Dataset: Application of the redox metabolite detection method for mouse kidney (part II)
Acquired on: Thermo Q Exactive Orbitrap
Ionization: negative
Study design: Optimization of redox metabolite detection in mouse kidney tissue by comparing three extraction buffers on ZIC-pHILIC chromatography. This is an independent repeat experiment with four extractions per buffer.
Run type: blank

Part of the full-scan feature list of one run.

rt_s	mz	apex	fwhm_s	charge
478	240.022	1.5e5	41	-
478	166.067	8.9e4	12	-
478	112.040	5.7e4	22	-
479	166.041	6.9e4	19	-
479	116.035	6.7e4	50	-
481	177.040	7.6e4	15	-
481	122.025	6.6e4	25	-
481	197.166	5.8e4	99	-
484	290.029	3.9e5	34	1
484	143.035	3.3e5	64	-
484	305.994	1.9e5	14	-
484	191.056	9.4e4	74	-
484	224.013	8.6e4	22	-
484	290.017	8.3e4	15	-
484	308.098	7.0e4	9	-
484	179.035	6.6e4	33	-
484	98.967	6.5e4	32	-
485	312.011	3.9e5	12	1
485	272.018	2.2e5	42	-
485	377.983	1.5e5	7	-
485	125.900	1.4e5	9	-
485	461.062	1.2e5	24	-
485	173.082	1.1e5	105	-
485	371.966	8.8e4	10	-
485	102.020	8.7e4	25	-
485	327.985	7.0e4	10	-
485	411.958	6.4e4	9	-
487	208.934	2.1e5	12	-
487	309.174	7.0e4	18	1
488	210.931	7.9e4	10	-
491	145.087	6.0e4	36	-
499	137.987	7.0e4	30	-
499	305.212	5.9e4	15	1
500	328.879	2.0e5	88	-
500	162.960	1.8e5	126	-
511	96.977	2.0e5	10	-
511	74.994	1.5e5	39	-
511	188.955	6.4e4	45	-
511	346.877	6.3e4	18	-
512	262.907	2.5e5	93	-
514	232.924	1.9e5	40	-
514	184.968	1.6e5	131	-
517	211.145	5.7e4	87	-
518	235.953	6.3e4	54	-
520	352.894	6.6e4	27	-
521	140.978	3.6e5	140	-
523	310.877	1.0e5	71	-
523	336.899	6.7e4	36	-
523	257.925	6.2e4	10	-
523	134.961	5.7e4	54	-
524	208.935	6.4e4	45	-
524	296.883	6.3e4	12	-
527	174.955	1.5e5	52	-
527	156.955	6.4e4	46	-
529	310.902	6.7e4	9	-
530	306.897	6.5e4	86	-
532	288.887	8.2e4	3	-
532	164.939	5.8e4	22	-
536	192.911	3.3e5	108	-
536	180.958	2.3e5	90	-
536	118.933	7.5e4	90	-
538	242.873	9.1e4	19	-
538	268.924	6.8e4	54	-
539	118.927	2.4e5	98	-
539	88.040	7.8e4	99	-
539	260.928	6.2e4	48	-
541	140.966	2.1e5	99	-
541	341.109	1.7e5	28	-
541	134.895	1.2e5	51	-
542	394.851	8.3e4	64	-
544	163.076	6.1e4	91	-
545	74.994	1.7e5	72	-
545	148.962	7.9e4	70	-
547	204.913	2.2e5	142	-
547	280.904	8.9e4	116	-
548	103.004	3.1e5	7	-
548	138.910	1.5e5	75	-
548	238.889	8.1e4	21	-
550	73.029	4.0e5	75	-
550	141.056	8.1e4	39	-
550	286.922	6.3e4	37	-
551	114.934	4.0e5	90	-
551	400.868	8.1e4	36	-
553	200.982	1.6e5	37	-
553	334.896	1.4e5	87	-
553	244.875	9.8e4	63	-
553	99.926	8.2e4	58	-
554	256.890	9.9e4	71	-
556	294.904	1.7e5	108	-
557	138.941	1.4e5	111	-
557	434.843	5.9e4	4	-
557	172.917	5.8e4	79	-
559	350.870	6.2e4	6	-
562	246.930	1.9e5	89	-
569	206.950	3.0e5	136	-
569	316.890	2.1e5	64	1
569	96.977	2.0e5	34	-
569	143.916	1.9e5	113	-
569	137.967	1.0e5	83	-
571	133.014	1.7e5	47	-
